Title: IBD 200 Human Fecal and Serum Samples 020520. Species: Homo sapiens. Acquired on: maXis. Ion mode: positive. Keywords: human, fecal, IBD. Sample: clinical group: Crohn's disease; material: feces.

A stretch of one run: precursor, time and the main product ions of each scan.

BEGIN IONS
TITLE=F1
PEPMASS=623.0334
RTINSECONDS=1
331.951 7
351.962 4
393.970 16
413.977 12
415.973 12
455.987 17
457.986 5
475.991 17
477.988 39
478.984 4
540.006 88
541.008 8
558.016 23
623.032 100
END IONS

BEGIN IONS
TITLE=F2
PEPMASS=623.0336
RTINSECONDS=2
290.927 4
291.936 4
331.952 8
351.959 6
393.972 15
413.975 8
415.972 9
455.987 16
457.984 6
475.993 14
477.989 32
540.006 86
541.003 7
558.016 28
623.031 100
END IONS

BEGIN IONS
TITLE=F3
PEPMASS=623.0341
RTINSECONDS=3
331.953 7
351.957 6
393.970 14
413.976 11
415.974 10
455.987 13
457.983 6
475.994 19
477.988 35
478.989 4
540.005 85
541.009 13
558.015 31
623.031 100
END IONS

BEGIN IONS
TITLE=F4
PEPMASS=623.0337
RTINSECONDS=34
289.944 5
331.952 8
351.958 6
393.970 12
395.965 4
413.978 12
415.972 10
455.987 14
457.984 6
475.993 16
477.989 33
540.006 87
541.007 9
558.018 27
623.031 100
END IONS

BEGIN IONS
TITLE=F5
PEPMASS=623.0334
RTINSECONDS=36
125.990 4
290.925 4
331.952 7
351.958 6
393.968 14
413.976 8
415.970 8
455.988 15
457.979 5
475.994 17
477.989 30
540.005 77
541.010 11
558.016 26
559.018 4
623.031 100
END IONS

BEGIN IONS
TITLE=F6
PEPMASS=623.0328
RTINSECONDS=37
289.942 5
331.955 8
351.961 7
393.970 20
413.978 10
415.971 12
455.986 16
457.984 5
475.996 15
477.989 36
540.005 89
541.009 10
558.016 33
623.032 100
END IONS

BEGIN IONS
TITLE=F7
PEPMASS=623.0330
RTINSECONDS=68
289.937 5
331.952 10
351.958 7
353.954 5
393.972 15
395.968 5
413.978 14
415.972 12
455.987 14
457.979 6
475.992 18
477.989 34
478.990 4
540.007 93
541.009 13
558.016 26
623.031 100
END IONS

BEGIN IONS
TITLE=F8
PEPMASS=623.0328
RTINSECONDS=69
289.942 5
331.952 7
351.959 6
353.954 5
393.969 19
395.966 4
413.974 12
415.972 15
455.988 15
457.982 4
475.992 21
477.990 35
540.006 99
541.008 8
558.014 31
623.031 100
END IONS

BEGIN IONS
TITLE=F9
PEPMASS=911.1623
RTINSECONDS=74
270.109 5
272.127 8
288.119 13
290.137 100
291.138 25
END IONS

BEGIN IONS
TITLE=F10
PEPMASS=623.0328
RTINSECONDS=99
289.946 4
331.952 8
351.960 8
393.970 15
413.973 7
415.972 11
455.987 13
457.986 5
475.991 15
477.990 32
478.986 4
540.005 87
541.008 10
558.017 26
559.014 4
623.032 100
END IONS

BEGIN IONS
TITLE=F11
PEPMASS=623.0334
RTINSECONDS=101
331.955 6
351.960 9
393.971 13
413.977 13
415.973 10
455.986 16
475.993 15
477.988 28
540.006 84
541.009 10
558.014 28
623.031 100
END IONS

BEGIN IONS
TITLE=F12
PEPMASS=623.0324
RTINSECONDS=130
290.926 5
331.954 6
351.958 6
353.950 5
393.970 16
395.967 5
413.975 11
415.971 10
455.987 13
457.982 4
475.990 19
477.989 30
540.006 86
541.007 11
558.015 29
623.031 100
END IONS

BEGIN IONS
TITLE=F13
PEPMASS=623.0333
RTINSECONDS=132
289.942 4
331.953 9
351.961 8
353.957 4
393.971 15
413.974 11
415.976 10
455.986 13
475.994 19
477.989 28
540.005 87
541.008 12
558.017 24
623.032 100
END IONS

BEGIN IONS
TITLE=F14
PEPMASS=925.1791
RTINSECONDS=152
213.088 4
286.143 20
288.167 2
304.152 100
305.160 17
622.039 2
END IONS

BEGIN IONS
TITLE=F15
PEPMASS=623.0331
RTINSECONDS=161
289.940 5
331.954 6
351.961 5
353.956 6
373.964 5
393.967 13
395.968 6
413.977 10
415.972 9
455.986 18
457.985 5
475.992 16
477.989 33
478.986 4
540.006 95
541.013 8
558.016 25
623.032 100
END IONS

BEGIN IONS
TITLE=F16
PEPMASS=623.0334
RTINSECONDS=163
125.992 4
269.935 4
289.940 4
291.933 4
331.952 7
351.957 5
393.971 11
413.975 10
415.970 11
455.987 13
457.983 4
475.993 19
477.989 30
540.005 80
541.009 9
558.016 27
623.033 100
END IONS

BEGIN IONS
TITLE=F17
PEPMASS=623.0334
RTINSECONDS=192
289.945 4
331.951 6
351.958 4
393.970 13
395.966 4
413.974 9
415.972 12
455.988 20
457.984 5
475.992 17
477.988 27
540.006 88
541.007 8
558.016 28
559.015 5
623.032 100
END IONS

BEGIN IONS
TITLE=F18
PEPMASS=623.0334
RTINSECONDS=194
125.990 5
269.934 4
289.939 4
290.924 5
329.951 4
331.951 8
351.963 6
393.966 18
413.978 10
415.973 11
455.987 15
457.983 6
475.992 18
477.988 33
540.005 89
541.007 11
558.015 26
559.016 4
623.031 100
END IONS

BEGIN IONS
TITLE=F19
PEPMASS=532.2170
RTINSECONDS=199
138.053 4
146.063 4
223.032 7
231.062 4
275.052 4
275.088 16
276.090 7
289.101 5
297.114 5
311.082 6
325.103 8
342.109 7
352.098 4
367.182 4
401.130 5
430.129 5
473.142 100
474.151 33
475.147 6
532.210 7
END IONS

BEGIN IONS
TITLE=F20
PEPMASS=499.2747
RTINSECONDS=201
89.058 5
113.068 4
133.083 3
195.122 2
233.070 3
283.159 2
369.181 2
497.233 100
END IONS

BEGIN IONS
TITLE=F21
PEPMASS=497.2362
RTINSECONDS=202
86.093 6
120.077 4
249.123 3
303.122 4
497.236 100
END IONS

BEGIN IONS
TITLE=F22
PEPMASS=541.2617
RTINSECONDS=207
70.064 3
84.076 1
87.043 2
99.043 2
111.041 3
133.082 3
151.095 2
403.092 3
448.972 1
541.260 100
END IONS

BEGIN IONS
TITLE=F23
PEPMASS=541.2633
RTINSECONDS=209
84.078 4
86.094 3
120.077 3
281.104 3
355.123 3
394.114 3
424.123 3
481.261 12
482.268 3
527.249 3
539.180 3
539.266 100
541.261 20
END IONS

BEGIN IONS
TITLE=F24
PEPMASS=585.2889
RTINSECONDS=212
89.057 6
130.065 3
131.068 3
132.079 3
133.086 4
159.088 3
199.093 3
333.150 3
351.130 3
357.201 3
541.318 3
543.332 6
544.334 3
583.294 5
585.286 100
END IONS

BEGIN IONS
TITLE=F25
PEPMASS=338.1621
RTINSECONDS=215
84.079 22
120.082 39
123.043 29
129.100 35
167.078 21
194.124 22
338.163 100
END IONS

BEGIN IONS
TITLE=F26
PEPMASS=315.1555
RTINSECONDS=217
85.067 8
89.057 13
120.078 90
121.081 11
145.017 7
161.062 22
170.078 9
189.042 11
196.086 15
205.086 11
207.054 21
218.099 18
227.106 11
233.067 50
240.107 14
249.117 13
256.061 11
257.081 14
271.127 23
277.095 30
293.138 46
303.113 18
313.117 7
315.155 100
END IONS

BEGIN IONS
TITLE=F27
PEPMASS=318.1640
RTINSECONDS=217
84.078 61
86.101 40
176.071 39
176.895 41
252.079 45
316.157 100
END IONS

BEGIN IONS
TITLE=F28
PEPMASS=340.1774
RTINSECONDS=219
89.059 13
99.042 5
110.065 4
111.042 4
125.073 5
131.075 4
133.084 16
144.075 7
145.012 5
155.067 4
177.111 7
212.125 4
218.099 3
221.941 4
233.071 4
253.052 4
275.098 4
315.656 11
337.168 4
337.669 28
338.171 8
338.674 5
340.177 100
END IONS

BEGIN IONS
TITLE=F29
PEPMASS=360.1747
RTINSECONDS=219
86.094 13
175.059 13
238.086 14
270.074 13
335.153 14
340.101 16
357.664 17
358.171 16
360.175 100
END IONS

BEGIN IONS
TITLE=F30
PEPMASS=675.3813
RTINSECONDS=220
87.044 4
89.058 17
133.084 14
173.079 7
177.110 3
178.114 3
217.117 4
229.119 3
344.132 3
673.340 100
END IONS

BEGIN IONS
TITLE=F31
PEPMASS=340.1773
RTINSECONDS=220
89.058 20
99.042 12
134.092 10
151.076 13
251.074 8
266.119 11
337.664 12
338.166 24
340.175 100
END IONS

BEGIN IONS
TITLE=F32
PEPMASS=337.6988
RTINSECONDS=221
69.071 43
120.081 100
124.074 36
133.083 65
174.070 85
175.057 35
177.105 40
182.095 43
183.083 34
209.128 33
211.098 38
277.094 52
280.166 34
321.121 56
335.185 62
END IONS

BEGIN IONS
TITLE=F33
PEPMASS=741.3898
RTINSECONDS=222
111.042 1
741.389 100
END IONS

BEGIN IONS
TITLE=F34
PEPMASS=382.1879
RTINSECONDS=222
89.059 7
129.050 2
133.053 2
133.091 2
155.071 3
173.132 2
205.089 3
251.113 2
331.172 4
340.993 2
347.159 4
357.665 3
379.677 11
380.169 3
382.187 100
END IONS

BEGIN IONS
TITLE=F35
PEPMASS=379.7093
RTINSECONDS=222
83.047 37
86.095 32
89.061 37
111.044 100
120.079 57
129.101 42
138.088 37
144.075 39
166.086 30
185.161 99
217.099 39
223.095 29
270.079 32
303.157 36
305.156 39
326.145 38
349.182 80
357.167 86
357.666 34
END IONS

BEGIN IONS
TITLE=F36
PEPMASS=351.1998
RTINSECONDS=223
87.042 11
89.059 100
102.067 7
122.061 7
133.084 55
144.075 15
166.081 7
170.079 6
177.111 12
196.095 8
217.096 8
221.139 8
230.105 8
235.144 9
303.135 7
349.177 7
END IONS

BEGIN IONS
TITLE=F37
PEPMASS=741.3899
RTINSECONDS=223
116.071 2
187.076 2
622.028 2
738.203 1
741.389 100
END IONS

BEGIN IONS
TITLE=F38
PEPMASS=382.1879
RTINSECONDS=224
70.064 12
151.095 11
191.067 15
382.191 100
END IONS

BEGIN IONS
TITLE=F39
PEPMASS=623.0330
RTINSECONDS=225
311.945 4
331.950 10
353.956 6
393.970 14
413.976 10
415.972 12
455.989 10
457.987 4
475.993 13
477.989 33
540.005 83
541.005 9
558.018 25
559.021 4
623.032 100
END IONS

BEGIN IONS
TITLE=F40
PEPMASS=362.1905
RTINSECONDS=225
70.064 20
84.077 11
86.095 27
357.158 11
362.190 100
END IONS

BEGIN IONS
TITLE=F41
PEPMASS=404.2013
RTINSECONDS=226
89.058 3
99.044 4
136.073 2
169.086 3
180.101 2
227.140 2
240.147 2
347.171 4
401.691 5
402.194 4
404.199 100
END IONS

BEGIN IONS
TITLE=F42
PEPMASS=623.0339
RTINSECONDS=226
331.951 5
351.958 4
353.953 4
393.969 9
413.978 7
415.972 6
455.985 14
457.984 4
475.993 17
477.987 28
540.006 75
541.010 10
558.017 24
623.032 100
END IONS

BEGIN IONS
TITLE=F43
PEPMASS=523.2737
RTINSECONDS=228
89.058 2
111.043 3
133.084 10
155.070 2
157.084 3
177.109 2
195.082 3
195.123 2
197.114 2
247.125 2
287.146 4
305.157 2
350.043 3
353.095 2
393.201 2
414.690 2
477.231 2
508.276 2
520.265 10
520.766 9
521.260 6
521.303 2
521.772 3
523.271 100
END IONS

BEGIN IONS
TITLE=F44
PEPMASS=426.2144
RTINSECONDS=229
69.033 2
89.057 3
99.040 1
111.043 2
124.085 1
133.084 1
140.069 1
181.022 1
185.127 1
209.081 1
211.085 1
233.064 1
234.122 2
251.081 1
253.115 2
262.107 1
303.134 2
331.172 2
347.160 2
349.185 2
391.195 2
393.198 3
423.206 6
423.708 6
424.152 1
424.235 1
424.707 1
426.213 100
END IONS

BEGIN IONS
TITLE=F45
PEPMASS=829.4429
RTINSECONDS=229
473.148 2
829.444 100
END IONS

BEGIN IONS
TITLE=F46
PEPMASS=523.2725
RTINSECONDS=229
84.038 2
89.060 4
90.063 2
111.043 3
133.084 5
155.063 2
195.119 2
197.086 2
199.096 3
217.104 2
243.117 2
261.125 2
279.095 2
279.120 3
287.143 4
305.151 4
337.161 2
375.199 3
381.111 2
393.215 4
438.909 2
482.260 3
520.261 9
520.759 4
521.273 4
521.767 3
523.271 100
END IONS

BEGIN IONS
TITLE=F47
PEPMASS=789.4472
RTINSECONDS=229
133.084 2
308.193 2
430.120 2
570.221 2
599.149 2
686.304 1
785.416 10
786.423 5
787.430 4
789.446 100
END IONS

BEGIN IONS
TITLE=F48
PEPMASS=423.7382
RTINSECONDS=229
111.042 100
133.081 44
134.033 37
138.090 49
174.068 45
222.100 40
305.165 49
322.972 47
372.143 41
375.198 45
393.201 37
END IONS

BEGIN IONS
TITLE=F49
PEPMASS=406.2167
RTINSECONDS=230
89.058 13
95.044 2
133.085 10
144.077 3
155.067 2
159.089 2
173.077 2
177.109 2
372.682 2
403.711 6
404.197 6
404.703 3
406.217 100
END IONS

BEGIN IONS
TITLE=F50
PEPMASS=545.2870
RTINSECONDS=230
89.059 5
95.049 1
133.084 5
137.061 1
155.068 2
177.111 3
217.101 2
229.079 1
243.121 1
251.124 1
261.126 1
287.148 1
332.177 1
349.190 1
360.172 1
385.186 1
393.211 1
412.173 1
437.235 1
481.816 1
501.150 1
534.292 2
542.276 17
542.778 6
543.273 4
545.285 100
END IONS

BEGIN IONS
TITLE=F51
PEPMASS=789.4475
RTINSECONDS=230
120.086 4
349.192 3
785.407 12
786.433 3
789.448 100
END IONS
